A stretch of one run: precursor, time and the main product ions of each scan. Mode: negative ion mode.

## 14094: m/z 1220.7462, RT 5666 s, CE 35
(604.1437, 100.0)
(964.9655, 88.9)
(1176.3260, 48.5)
(1200.1545, 47.6)
(1202.9711, 28.8)
(781.8298, 23.7)
(850.6248, 23.7)
(734.4899, 21.3)

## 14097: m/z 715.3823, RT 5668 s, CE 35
(679.2678, 100.0)
(211.1832, 7.0)
(447.3779, 6.9)
(429.2540, 5.2)
(446.7274, 2.9)

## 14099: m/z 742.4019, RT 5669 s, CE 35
(293.2875, 100.0)
(311.2689, 61.6)
(279.2402, 45.9)
(505.2650, 36.4)
(684.6095, 31.0)
(506.6192, 29.7)
(723.9216, 27.3)
(412.2204, 24.7)
(616.2631, 24.7)
(595.5125, 21.7)
(652.8159, 21.0)
(275.2329, 19.2)
(268.3189, 18.8)
(679.3840, 17.3)
(724.7712, 16.6)
(280.2681, 15.3)
(640.1562, 14.1)
(294.0356, 13.1)

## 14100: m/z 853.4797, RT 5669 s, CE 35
(807.4688, 100.0)
(806.7769, 29.6)
(313.9786, 13.9)
(835.6320, 13.6)
(634.7993, 10.4)
(621.1427, 8.2)
(834.9354, 7.4)
(833.5682, 6.7)
(396.8007, 6.5)
(839.6799, 6.3)
(836.7524, 6.2)
(809.5388, 6.0)
(605.3156, 5.6)
(810.8760, 5.5)
(407.3347, 5.3)
(699.4177, 4.9)
(817.7632, 4.8)
(679.5775, 4.6)

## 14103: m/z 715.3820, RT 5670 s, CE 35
(679.3665, 100.0)
(211.0217, 7.9)
(249.2533, 6.3)
(429.1894, 4.8)
(447.2843, 4.3)
(697.5721, 3.6)
(485.2328, 2.3)

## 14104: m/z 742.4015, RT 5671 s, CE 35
(267.3316, 100.0)
(293.3293, 91.4)
(311.2293, 83.8)
(668.1529, 79.9)
(461.3455, 54.5)
(412.3441, 53.8)
(248.8973, 45.7)
(468.8228, 37.8)
(479.5544, 36.3)
(556.6472, 35.1)
(481.3038, 29.0)
(726.6105, 26.5)
(625.2294, 23.9)
(370.7836, 22.6)
(414.8679, 21.8)
(696.8506, 21.2)
(431.0701, 20.4)
(725.9279, 20.1)

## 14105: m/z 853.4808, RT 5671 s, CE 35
(807.3697, 100.0)
(806.6869, 45.0)
(551.2347, 32.4)
(436.4606, 21.9)
(777.3419, 10.7)
(833.9821, 10.3)
(817.4204, 10.3)
(586.9034, 10.3)
(767.9083, 10.1)
(758.1787, 7.2)
(467.1731, 5.3)
(569.5312, 5.1)
(771.5293, 5.1)
(809.6694, 5.0)
(635.1846, 4.7)
(835.6063, 4.7)
(299.2357, 4.6)
(431.5112, 3.8)

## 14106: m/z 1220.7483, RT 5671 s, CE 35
(1094.7167, 100.0)
(456.4355, 80.7)
(1202.3489, 75.1)
(1189.9727, 70.5)

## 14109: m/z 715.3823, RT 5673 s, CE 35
(679.2923, 100.0)
(249.1819, 8.4)
(447.2808, 7.9)
(429.3896, 7.3)
(211.1510, 6.7)
(700.1318, 3.1)
(668.8417, 2.2)

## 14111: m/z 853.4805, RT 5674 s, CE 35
(807.3557, 100.0)
(835.4662, 28.8)
(808.0576, 12.4)
(769.6389, 12.0)
(466.8812, 12.0)
(821.0786, 11.7)
(577.3809, 10.8)
(827.4421, 7.0)
(757.6347, 7.0)
(249.2977, 6.8)
(815.1398, 6.7)
(319.2497, 6.3)
(398.9967, 6.1)
(653.4172, 5.0)
(821.8334, 4.9)
(512.8694, 4.7)
(666.4727, 4.7)
(810.9385, 4.6)

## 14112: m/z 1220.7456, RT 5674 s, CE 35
(1039.0851, 100.0)
(1184.7909, 37.9)

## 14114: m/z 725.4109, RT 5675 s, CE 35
(679.2761, 100.0)
(249.2305, 4.3)
(447.2960, 4.2)
(211.2224, 4.2)
(429.2745, 3.9)

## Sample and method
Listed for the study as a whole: Petroselinum crispum, blank sample
MS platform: LTQ-FT (Thermo Fisher Scientific)
Sample: tissue: shoot; treatment: cultivation shelf grown, 34S labeled; cultivar: Paramount; organism: Petroselinum crispum
Study: LC-MS analysis of parsley
Accession: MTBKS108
